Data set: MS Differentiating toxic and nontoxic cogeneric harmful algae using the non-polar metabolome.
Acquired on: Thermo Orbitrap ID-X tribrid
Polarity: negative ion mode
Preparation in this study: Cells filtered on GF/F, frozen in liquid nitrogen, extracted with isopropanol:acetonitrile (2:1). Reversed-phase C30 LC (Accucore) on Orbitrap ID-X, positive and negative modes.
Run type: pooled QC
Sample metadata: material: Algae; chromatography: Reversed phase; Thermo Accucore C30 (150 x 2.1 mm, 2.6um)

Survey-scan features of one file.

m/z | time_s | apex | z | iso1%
563.504 | 175 | 2.0e5 | - | -
679.396 | 175 | 1.8e5 | 1 | 41
611.525 | 175 | 1.5e5 | - | -
525.417 | 175 | 1.4e5 | - | -
589.447 | 175 | 1.4e5 | - | -
705.567 | 175 | 1.4e5 | - | -
527.396 | 175 | 1.3e5 | - | -
709.599 | 175 | 1.2e5 | - | -
833.484 | 175 | 1.1e5 | - | -
787.467 | 175 | 3.1e5 | 1 | 46
521.459 | 175 | 3.0e5 | - | -
637.541 | 175 | 3.0e5 | - | -
593.478 | 175 | 1.5e5 | - | -
680.474 | 175 | 1.5e5 | - | -
927.533 | 175 | 1.5e5 | - | -
533.459 | 175 | 1.4e5 | - | -
241.057 | 175 | 1.3e5 | - | -
653.536 | 175 | 1.2e5 | - | -
597.510 | 175 | 1.2e5 | - | -
482.430 | 175 | 1.2e5 | - | -
711.422 | 177 | 4.0e5 | 1 | 46
664.451 | 177 | 1.5e5 | - | -
895.591 | 177 | 1.5e5 | - | -
689.500 | 177 | 1.5e5 | - | -
616.461 | 177 | 1.4e5 | - | -
655.413 | 177 | 1.3e5 | - | -
560.398 | 177 | 1.2e5 | - | -
772.490 | 177 | 1.2e5 | - | -
487.395 | 177 | 1.1e5 | - | -
596.497 | 177 | 1.1e5 | - | -
898.626 | 177 | 5.9e5 | 1 | 53
823.569 | 177 | 5.2e5 | 1 | 56
664.479 | 177 | 4.6e5 | 1 | 39
778.457 | 177 | 3.0e5 | 1 | 36
403.346 | 177 | 2.6e5 | - | -
623.452 | 177 | 2.2e5 | - | -
1047.552 | 177 | 2.0e5 | - | -
654.450 | 177 | 1.9e5 | - | -
1002.689 | 177 | 1.9e5 | 1 | 71
527.353 | 177 | 1.8e5 | - | -
781.752 | 177 | 1.7e5 | - | -
481.363 | 177 | 1.5e5 | - | -
547.474 | 177 | 1.4e5 | - | -
894.551 | 177 | 1.1e5 | - | -
409.369 | 177 | 1.1e5 | - | -
453.359 | 177 | 1.0e5 | - | -
806.564 | 178 | 5.4e5 | 1 | 47
462.359 | 178 | 3.3e5 | 1 | 36
867.559 | 178 | 2.6e5 | 1 | 55
467.448 | 178 | 2.0e5 | - | -
706.432 | 178 | 1.7e5 | - | -
732.467 | 178 | 1.7e5 | - | -
770.542 | 178 | 1.5e5 | - | -
159.975 | 178 | 1.5e5 | - | -
764.532 | 178 | 1.5e5 | - | -
903.473 | 178 | 1.3e5 | 1 | 58
667.479 | 178 | 1.1e5 | - | -
468.451 | 178 | 1.0e5 | - | -
391.001 | 178 | 1.0e5 | - | -
553.483 | 178 | 6.4e5 | 1 | 46
883.482 | 178 | 4.3e5 | 1 | 49
1255.670 | 178 | 4.2e5 | 1 | 71
565.447 | 178 | 2.7e5 | 1 | 35
705.429 | 178 | 2.1e5 | - | -
691.479 | 178 | 1.7e5 | 1 | 56
696.514 | 178 | 1.4e5 | - | -
667.396 | 178 | 1.3e5 | - | -
497.422 | 178 | 1.3e5 | - | -
929.473 | 178 | 1.2e5 | - | -
701.440 | 178 | 1.0e5 | - | -
769.465 | 179 | 4.8e5 | 1 | 51
579.499 | 179 | 3.8e5 | - | -
827.496 | 179 | 2.5e5 | 1 | 54
651.556 | 179 | 2.0e5 | - | -
581.478 | 179 | 1.0e5 | - | -
727.418 | 179 | 1.0e5 | - | -
696.506 | 179 | 4.6e5 | 1 | 41
668.511 | 179 | 3.8e5 | 1 | 46
814.548 | 179 | 3.5e5 | 1 | 52
1609.991 | 179 | 1.6e5 | 1 | 125
810.483 | 179 | 1.2e5 | - | -
791.502 | 180 | 6.7e5 | 1 | 20
465.396 | 180 | 4.6e5 | 1 | 32
856.485 | 180 | 2.5e5 | 1 | 44
553.449 | 180 | 2.2e5 | - | -
796.559 | 180 | 1.6e5 | - | -
351.008 | 180 | 1.0e5 | - | -
1631.981 | 180 | 5.9e5 | 1 | 72
618.458 | 180 | 3.0e5 | 1 | 37
828.518 | 180 | 2.5e5 | - | -
1824.079 | 180 | 1.8e5 | 1 | 106
580.502 | 180 | 1.7e5 | - | -
172.830 | 180 | 1.3e5 | - | -
591.462 | 180 | 1.3e5 | - | -
635.562 | 180 | 1.1e5 | - | -
865.492 | 180 | 1.0e5 | 1 | 58
1732.012 | 181 | 5.5e5 | 1 | 137
567.499 | 181 | 4.5e5 | - | -
695.510 | 181 | 3.8e5 | - | -
741.495 | 181 | 2.9e5 | - | -
